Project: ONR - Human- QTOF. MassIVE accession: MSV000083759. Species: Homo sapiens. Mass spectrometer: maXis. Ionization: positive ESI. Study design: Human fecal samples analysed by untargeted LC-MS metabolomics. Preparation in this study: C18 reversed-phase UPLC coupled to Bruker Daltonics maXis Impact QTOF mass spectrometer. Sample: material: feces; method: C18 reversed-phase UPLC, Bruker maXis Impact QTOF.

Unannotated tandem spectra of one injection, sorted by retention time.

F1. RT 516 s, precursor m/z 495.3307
95.0853 : 5
121.1029 : 4
123.0408 : 4
159.1143 : 6
165.1252 : 4
195.0988 : 3
285.2448 : 3
291.1916 : 3
439.1919 : 7
447.2849 : 4
461.2847 : 3
492.3069 : 3
492.3440 : 6
493.3476 : 33
495.3310 : 100

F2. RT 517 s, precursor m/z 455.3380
109.1032 : 100
123.0419 : 53
125.0972 : 64
145.1057 : 71
148.1221 : 50
249.1470 : 90
395.2490 : 57
438.3420 : 49
453.2791 : 49

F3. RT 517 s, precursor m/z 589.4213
81.0705 : 3
109.1035 : 4
140.0645 : 3
163.1102 : 4
203.1450 : 3
209.1176 : 3
211.0945 : 5
227.1252 : 3
263.1635 : 3
265.1446 : 3
293.2119 : 3
317.1725 : 44
318.1757 : 12
321.2381 : 3
349.2003 : 3
351.2467 : 3
361.2383 : 3
399.2950 : 5
431.3687 : 3
433.2831 : 3
471.3099 : 3
531.2279 : 5
531.3127 : 3
586.3848 : 9
587.3158 : 5
587.3929 : 31
587.5477 : 34
589.4273 : 100

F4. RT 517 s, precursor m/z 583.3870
107.0856 : 3
123.0445 : 2
123.0844 : 3
125.0963 : 2
175.1134 : 4
263.1591 : 3
271.1323 : 4
281.1323 : 3
283.2628 : 3
317.1749 : 5
347.2151 : 2
445.2899 : 3
521.3808 : 6
537.3701 : 4
558.0122 : 3
580.3909 : 6
581.3706 : 13
581.4121 : 16
583.3894 : 100

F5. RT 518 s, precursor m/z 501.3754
79.0552 : 2
123.0816 : 3
125.0989 : 2
135.1185 : 2
151.0725 : 2
171.1122 : 2
183.0615 : 2
237.1138 : 2
311.2578 : 2
321.2418 : 2
498.2755 : 3
498.3622 : 5
499.3766 : 50
501.3757 : 100

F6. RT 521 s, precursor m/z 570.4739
95.0847 : 3
125.0954 : 4
171.1014 : 4
215.1277 : 80
216.1302 : 8
311.2952 : 100
312.3008 : 25
567.3655 : 9
567.4214 : 4
568.3717 : 7
570.4745 : 32

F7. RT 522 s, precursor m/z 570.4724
85.1012 : 4
125.0957 : 4
171.1049 : 5
215.1279 : 93
216.1332 : 10
283.2672 : 4
311.2954 : 100
312.2963 : 26
313.2836 : 5
317.1652 : 4
567.3673 : 11
568.3701 : 9
570.4727 : 43

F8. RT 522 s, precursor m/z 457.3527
85.1039 : 6
107.0870 : 9
201.1600 : 6
229.1192 : 5
455.3134 : 6
455.3585 : 7
457.3521 : 100

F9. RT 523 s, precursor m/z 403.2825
135.1174 : 4
171.1366 : 5
283.2670 : 4
311.2950 : 17
312.2960 : 13
401.2966 : 5
403.2842 : 100

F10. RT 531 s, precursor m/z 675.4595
79.0565 : 4
109.1007 : 3
125.0966 : 6
127.1121 : 3
135.0810 : 4
147.1173 : 4
171.1104 : 3
179.1075 : 3
191.1049 : 3
277.1402 : 3
291.1896 : 4
295.1539 : 4
333.2084 : 4
349.1830 : 3
363.2113 : 5
375.2072 : 4
380.2463 : 3
389.2310 : 6
505.3259 : 4
515.3718 : 14
516.3778 : 5
529.3510 : 3
559.3618 : 3
672.4403 : 78
672.9421 : 35
673.4436 : 59
673.9386 : 8
675.4639 : 100

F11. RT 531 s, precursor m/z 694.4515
123.0793 : 6
125.0975 : 5
155.1029 : 5
193.1199 : 13
213.1655 : 5
227.1271 : 11
249.1505 : 5
321.2450 : 5
361.2386 : 5
401.2295 : 8
533.3462 : 5
535.3748 : 5
547.3626 : 4
595.3785 : 6
691.4758 : 60
692.4461 : 20
694.4487 : 100

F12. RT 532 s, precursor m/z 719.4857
125.1011 : 4
155.1064 : 7
171.0980 : 4
193.1215 : 4
225.1506 : 4
227.1263 : 7
279.1599 : 5
283.0158 : 5
309.1675 : 5
347.1837 : 3
401.2320 : 7
417.2268 : 6
419.2347 : 4
435.3009 : 4
461.3124 : 4
515.3618 : 5
716.4624 : 39
716.9649 : 27
717.4649 : 50
719.4887 : 100

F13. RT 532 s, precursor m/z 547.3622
133.0995 : 5
134.1035 : 6
151.1133 : 7
163.0773 : 5
177.0911 : 5
179.1069 : 4
193.1217 : 7
207.1035 : 5
209.0740 : 6
215.1042 : 4
233.1164 : 5
249.1085 : 6
261.1769 : 5
267.1219 : 5
298.3455 : 9
313.2771 : 9
347.2189 : 6
361.2365 : 8
431.2760 : 7
447.2679 : 6
544.3340 : 10
544.3724 : 8
545.2741 : 5
545.3481 : 45
545.3894 : 30
547.3591 : 100

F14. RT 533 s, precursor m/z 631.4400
97.0643 : 2
109.0663 : 4
125.0960 : 3
133.1059 : 3
151.0750 : 4
151.1103 : 3
161.0961 : 5
197.0766 : 2
201.1291 : 3
226.9500 : 3
227.1781 : 4
331.1526 : 3
333.1680 : 12
334.1707 : 4
335.2176 : 3
443.3496 : 4
457.2868 : 3
501.3078 : 2
513.3615 : 5
515.3046 : 2
515.3772 : 5
516.3653 : 3
628.4092 : 33
628.9119 : 17
629.4054 : 47
629.9117 : 3
631.4387 : 100

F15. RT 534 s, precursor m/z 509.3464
85.0652 : 5
93.0715 : 4
109.1028 : 6
137.1317 : 7
153.0918 : 4
155.1060 : 8
167.1064 : 5
173.1326 : 6
197.0781 : 8
263.1196 : 4
313.2730 : 6
467.3434 : 5
506.3171 : 5
507.3243 : 19
507.3654 : 16
509.3449 : 100

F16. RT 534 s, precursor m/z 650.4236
105.0705 : 4
149.0944 : 7
155.1068 : 7
181.0835 : 8
233.1476 : 4
291.1966 : 5
333.2065 : 12
334.2091 : 5
337.1957 : 5
349.2326 : 5
493.3484 : 5
531.3231 : 10
647.4133 : 38
647.4639 : 84
648.4344 : 35
650.4221 : 100

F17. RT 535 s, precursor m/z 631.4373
167.0714 : 3
171.1163 : 3
193.1229 : 3
211.1471 : 3
291.1652 : 3
293.1722 : 3
305.1760 : 3
307.1848 : 6
317.1718 : 3
331.1503 : 4
331.1910 : 4
333.1657 : 8
337.1967 : 3
353.2004 : 3
359.2102 : 3
505.2831 : 3
513.3335 : 4
515.3644 : 13
516.3656 : 5
519.3365 : 3
531.3700 : 3
573.4026 : 4
589.3585 : 4
628.4100 : 68
628.9109 : 47
629.4139 : 60
629.9120 : 3
631.4382 : 100

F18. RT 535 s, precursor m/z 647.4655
93.0715 : 4
133.0985 : 6
149.0990 : 5
157.0983 : 5
191.0991 : 4
207.0967 : 6
319.1868 : 5
333.1734 : 6
333.2044 : 6
345.2046 : 8
347.2168 : 8
349.2065 : 7
376.1827 : 5
421.2534 : 5
515.3795 : 5
529.3500 : 20
530.3747 : 5
531.3721 : 7
532.3690 : 7
533.3495 : 7
587.4363 : 5
612.4147 : 5
612.9287 : 6
644.4218 : 11
644.4528 : 14
645.4311 : 62
647.4648 : 100

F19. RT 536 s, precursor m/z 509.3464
95.0874 : 6
107.0855 : 4
121.0984 : 5
123.0788 : 4
133.1040 : 4
135.0781 : 4
135.1154 : 4
137.0596 : 4
149.0955 : 5
165.0932 : 4
197.0804 : 17
201.1637 : 5
313.2736 : 12
506.3515 : 10
507.3265 : 18
507.3605 : 27
509.3440 : 100

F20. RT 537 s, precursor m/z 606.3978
109.1006 : 6
125.0957 : 5
127.0769 : 5
149.0963 : 5
163.1140 : 4
181.0865 : 4
195.1023 : 5
197.0803 : 6
223.1293 : 5
261.1497 : 5
263.1604 : 6
295.1490 : 4
305.1721 : 5
307.1935 : 5
313.2038 : 4
317.1725 : 8
321.1696 : 5
349.1617 : 6
359.2163 : 7
365.2673 : 5
535.3520 : 8
549.3821 : 5
603.4439 : 100
604.3933 : 15
604.4388 : 28
606.3959 : 98

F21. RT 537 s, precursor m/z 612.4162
123.0801 : 4
149.0921 : 4
151.1123 : 5
157.0983 : 4
167.1047 : 4
195.1014 : 6
209.1162 : 3
227.1275 : 4
232.1821 : 4
233.1096 : 5
255.2374 : 3
269.1386 : 4
283.2643 : 11
295.1975 : 4
311.2945 : 6
315.1550 : 8
317.1719 : 73
318.1753 : 10
319.1793 : 4
359.2098 : 10
435.3293 : 4
471.3111 : 4
497.3458 : 4
609.3510 : 4
609.4342 : 19
610.3753 : 10
610.4189 : 9
612.4144 : 100

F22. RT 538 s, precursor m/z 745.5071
123.0409 : 4
153.0943 : 3
159.1192 : 3
219.1362 : 3
277.1755 : 4
417.2608 : 3
427.3087 : 3
448.2733 : 3
449.2650 : 3
741.4576 : 3
742.4761 : 9
742.5350 : 3
743.4670 : 28
745.5089 : 100

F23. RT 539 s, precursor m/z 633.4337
165.0884 : 6
171.0995 : 6
189.1211 : 7
209.0804 : 8
223.0933 : 8
249.1502 : 5
261.1158 : 4
279.1182 : 5
307.1826 : 7
317.1692 : 5
319.1906 : 8
321.2369 : 7
351.1849 : 6
353.1985 : 5
377.2245 : 5
477.3299 : 6
489.3516 : 5
514.3623 : 7
515.3709 : 22
517.3271 : 6
613.4200 : 5
630.3658 : 6
630.4374 : 20
630.9297 : 5
631.4150 : 100
631.4492 : 80
633.4308 : 96

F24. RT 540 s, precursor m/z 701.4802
109.1015 : 3
111.0789 : 3
123.0411 : 4
192.1156 : 3
269.1334 : 4
307.1555 : 3
379.2124 : 2
401.2331 : 8
403.2456 : 6
429.2623 : 3
505.3569 : 3
541.3513 : 3
545.3611 : 3
586.4014 : 3
698.4769 : 7
699.4722 : 28
701.4789 : 100

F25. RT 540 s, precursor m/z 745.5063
135.1186 : 6
157.0857 : 5
171.1063 : 8
181.0849 : 5
227.1251 : 9
265.1400 : 5
365.2292 : 5
403.2840 : 6
419.2382 : 14
429.3728 : 5
431.2745 : 11
541.2898 : 5
742.4673 : 15
743.5082 : 46
745.5034 : 100

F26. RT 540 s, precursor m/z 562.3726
109.1006 : 5
125.0962 : 5
139.1115 : 6
233.1178 : 5
261.1443 : 22
262.1514 : 7
282.2807 : 34
283.2843 : 8
299.3066 : 6
309.3273 : 5
310.3074 : 45
311.3148 : 9
327.3356 : 14
519.3109 : 8
531.3312 : 10
559.1326 : 56
559.3619 : 25
559.4169 : 53
559.5167 : 6
560.1328 : 48
560.3676 : 7
560.4183 : 23
562.3704 : 100

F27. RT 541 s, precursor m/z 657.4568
107.0871 : 3
125.0960 : 3
127.1106 : 2
163.0720 : 2
171.1010 : 6
195.1001 : 4
227.1335 : 3
235.1343 : 2
245.1368 : 6
249.1527 : 3
305.1752 : 4
313.2791 : 3
333.1669 : 3
347.2157 : 3
361.1968 : 5
363.2184 : 3
425.3209 : 3
473.3237 : 2
481.3431 : 3
501.2759 : 3
513.3442 : 4
543.3246 : 3
545.3362 : 3
653.4580 : 2
654.4441 : 10
655.3307 : 3
655.4581 : 16
657.4544 : 100

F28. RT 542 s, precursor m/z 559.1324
95.0863 : 6
163.0785 : 6
163.1087 : 7
173.0974 : 6
181.0835 : 6
191.1044 : 8
223.0656 : 6
227.1278 : 10
227.1638 : 6
233.1100 : 6
245.1400 : 6
261.1457 : 14
263.1642 : 9
301.1623 : 7
313.2742 : 17
314.2744 : 6
347.2519 : 6
411.3669 : 6
417.2554 : 6
557.3813 : 20
559.1323 : 100

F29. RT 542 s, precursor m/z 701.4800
109.1011 : 6
153.0921 : 5
227.1293 : 5
293.2063 : 5
401.2300 : 12
403.2465 : 8
431.2684 : 6
543.3279 : 6
587.3698 : 5
698.4678 : 12
699.4473 : 34
699.4731 : 37
701.4793 : 100

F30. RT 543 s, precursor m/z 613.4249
99.0803 : 4
111.0803 : 3
133.0993 : 3
161.1020 : 3
177.0898 : 3
209.1127 : 3
211.1756 : 3
255.2329 : 3
269.1856 : 4
283.2658 : 9
315.1602 : 3
317.1722 : 46
318.1773 : 11
319.1933 : 3
319.2201 : 4
321.2488 : 3
409.3495 : 6
427.3538 : 21
428.3647 : 7
610.4271 : 4
611.3506 : 6
611.4080 : 27
611.9120 : 13
613.4279 : 100

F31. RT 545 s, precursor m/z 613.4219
95.0838 : 5
151.1133 : 6
153.0903 : 5
163.1108 : 5
165.0898 : 9
185.1097 : 5
195.1002 : 5
211.1482 : 7
213.1148 : 6
213.1630 : 5
283.2621 : 21
317.1732 : 100
318.1771 : 14
319.1787 : 7
319.2203 : 5
427.3529 : 6
526.3657 : 5
545.3429 : 8
561.8503 : 5
610.3884 : 8
610.4468 : 5
611.3380 : 5
611.4120 : 27
611.9070 : 7
613.4229 : 65

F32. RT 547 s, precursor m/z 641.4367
107.0843 : 3
125.0948 : 3
147.1152 : 3
171.1027 : 4
173.1307 : 3
189.1127 : 3
211.0926 : 4
227.1278 : 6
283.2646 : 13
284.2698 : 4
311.2943 : 11
312.2964 : 4
313.2750 : 4
317.1725 : 6
345.2049 : 3
397.2265 : 4
415.2407 : 3
455.3293 : 4
523.3622 : 8
529.3500 : 4
545.3538 : 3
546.3560 : 4
638.3991 : 6
638.4690 : 6
638.6048 : 4
639.4472 : 15
639.6085 : 4
641.4366 : 100

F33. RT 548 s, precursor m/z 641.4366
125.0959 : 3
133.0988 : 2
149.1306 : 3
151.1113 : 4
167.1054 : 2
171.0157 : 2
171.1010 : 4
183.1047 : 3
193.1214 : 3
211.0923 : 4
227.1287 : 9
283.2615 : 13
311.2949 : 16
319.2230 : 2
341.2087 : 2
345.2021 : 2
397.2257 : 3
399.2281 : 2
415.2365 : 4
523.3688 : 6
524.3640 : 2
529.3472 : 3
545.3414 : 10
546.3530 : 5
638.3953 : 4
638.6191 : 5
639.4233 : 12
641.4354 : 100

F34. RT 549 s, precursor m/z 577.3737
123.0400 : 5
135.0803 : 3
207.1020 : 3
233.0817 : 4
261.1472 : 3
265.1021 : 5
323.1847 : 3
515.4100 : 4
545.3456 : 35
574.3836 : 7
575.3925 : 61
577.3726 : 100

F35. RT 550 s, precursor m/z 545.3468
167.1065 : 12
209.0787 : 12
216.9213 : 9
233.0742 : 36
233.1134 : 12
249.1472 : 13
289.1018 : 20
298.3465 : 14
301.2088 : 8
313.2754 : 10
543.3950 : 44
545.3446 : 100

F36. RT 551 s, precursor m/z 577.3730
119.0850 : 5
125.0953 : 6
153.0508 : 5
181.0831 : 8
191.1028 : 6
249.1074 : 8
268.1539 : 6
313.2628 : 5
321.1635 : 6
545.3449 : 5
574.3797 : 14
575.3915 : 61
577.3770 : 100

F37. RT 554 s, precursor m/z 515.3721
123.0421 : 2
149.1309 : 2
193.1192 : 2
277.1772 : 2
313.2741 : 3
361.2365 : 3
449.3190 : 3
513.3577 : 14
515.3714 : 100

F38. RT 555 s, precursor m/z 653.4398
211.0922 : 16
265.1859 : 4
365.1775 : 4
463.3039 : 4
465.3327 : 9
497.3462 : 5
633.4416 : 5
650.4349 : 17
651.3387 : 7
651.4346 : 39
653.4417 : 100

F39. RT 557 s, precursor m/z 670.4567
95.0862 : 3
135.0798 : 5
171.1019 : 4
197.1163 : 3
227.1223 : 3
282.2826 : 3
283.2612 : 4
293.1826 : 3
311.2943 : 13
312.2949 : 10
373.2026 : 4
375.2321 : 3
401.2330 : 13
425.3423 : 3
483.3445 : 4
629.4082 : 3
652.4383 : 3
667.4436 : 22
668.4560 : 15
670.4571 : 100

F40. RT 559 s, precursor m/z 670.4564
147.1172 : 2
173.0958 : 2
179.0679 : 2
195.1003 : 3
213.1136 : 3
263.1970 : 2
283.2644 : 4
311.2948 : 9
312.2983 : 2
327.1368 : 2
335.1820 : 2
345.2041 : 2
401.2324 : 5
475.3136 : 3
529.3600 : 2
623.3992 : 2
667.4451 : 11
667.5862 : 2
668.4389 : 6
668.4852 : 6
670.4563 : 100

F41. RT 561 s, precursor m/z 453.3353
137.1329 : 6
345.1644 : 13
401.2244 : 14
451.2701 : 5
451.3405 : 8
453.3363 : 100

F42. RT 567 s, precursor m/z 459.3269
179.1045 : 4
456.3537 : 16
457.3572 : 9
459.3231 : 100

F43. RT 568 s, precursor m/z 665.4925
136.0605 : 10
163.1498 : 5
197.0771 : 4
207.0975 : 5
283.2621 : 9
311.2952 : 38
312.2915 : 7
313.2784 : 4
347.2161 : 4
353.2321 : 4
409.2525 : 7
662.4623 : 14
663.3669 : 5
663.4623 : 34
665.4950 : 100

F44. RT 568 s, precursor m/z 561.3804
184.8901 : 5
195.0976 : 6
249.1121 : 19
250.1113 : 7
261.1488 : 6
263.1609 : 53
281.3014 : 9
282.2791 : 67
283.2783 : 8
299.3040 : 17
305.1374 : 9
305.1826 : 6
309.3268 : 26
310.3101 : 71
311.3142 : 9
319.2233 : 44
320.2296 : 11
327.3334 : 16
329.2450 : 8
349.2700 : 7
387.2466 : 14
505.3459 : 11
558.3803 : 8
559.4013 : 45
559.5201 : 10
561.3771 : 100

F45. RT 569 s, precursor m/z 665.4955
133.0989 : 4
149.0970 : 4
163.1102 : 6
193.0864 : 4
249.1070 : 4
251.1279 : 4
283.2689 : 4
311.2935 : 28
312.2932 : 7
334.1660 : 4
387.2480 : 7
547.3579 : 4
550.3822 : 4
662.4684 : 20
663.3743 : 5
663.4359 : 27
663.4762 : 34
665.4928 : 100

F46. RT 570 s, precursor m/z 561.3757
181.0859 : 5
207.0962 : 4
249.1095 : 12
261.1420 : 5
263.1608 : 41
264.1644 : 6
277.1373 : 4
281.2981 : 9
282.2789 : 47
283.2825 : 5
299.3051 : 18
307.1869 : 5
309.3287 : 7
310.3089 : 64
319.2278 : 5
320.2356 : 4
327.3367 : 12
387.2450 : 5
505.3496 : 7
558.3884 : 4
559.1374 : 5
559.3926 : 33
559.5224 : 8
561.3781 : 100

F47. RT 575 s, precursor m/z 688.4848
171.1022 : 18
175.1333 : 22
189.1135 : 21
209.0816 : 23
211.0930 : 50
227.1328 : 21
249.1103 : 26
273.1914 : 16
347.2204 : 18
351.1794 : 17
389.2359 : 16
389.2638 : 20
397.2161 : 29
437.2180 : 32
447.2916 : 19
449.3294 : 22
483.3712 : 48
505.3461 : 92
621.4318 : 16
622.4175 : 19
633.1454 : 40
685.4642 : 100
686.4523 : 34

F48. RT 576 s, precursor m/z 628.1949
73.0475 : 11
184.8912 : 9
223.0627 : 67
224.0635 : 9
225.0440 : 24
226.0402 : 11
267.0024 : 23
267.9949 : 8
281.0530 : 11
285.0090 : 36
286.0107 : 16
297.0827 : 13
299.0629 : 46
341.0193 : 17
355.0724 : 100
356.0717 : 34
357.0718 : 19
358.0669 : 8
359.0259 : 11
360.0271 : 8
361.0286 : 9
371.1020 : 28
372.1015 : 9
429.0855 : 12
513.3601 : 9
625.0322 : 11
625.3989 : 13
626.4201 : 10

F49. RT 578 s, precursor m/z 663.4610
231.1745 : 6
311.2960 : 40
347.2224 : 10
505.3581 : 13
660.4588 : 19
661.4637 : 78
663.4639 : 100

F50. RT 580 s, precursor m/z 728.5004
184.8889 : 4
342.7731 : 4
401.2301 : 6
415.2356 : 4
431.2798 : 5
587.5326 : 3
639.4642 : 4
673.4448 : 3
725.4585 : 7
726.4908 : 6
728.4987 : 100

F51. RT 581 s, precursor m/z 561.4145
80.9495 : 6
184.8892 : 6
263.1606 : 26
281.2967 : 6
282.2793 : 100
299.3043 : 11
309.3264 : 18
310.3107 : 68
322.2404 : 5
327.3385 : 18
559.2826 : 6
559.3947 : 26
559.5128 : 11
561.4098 : 32
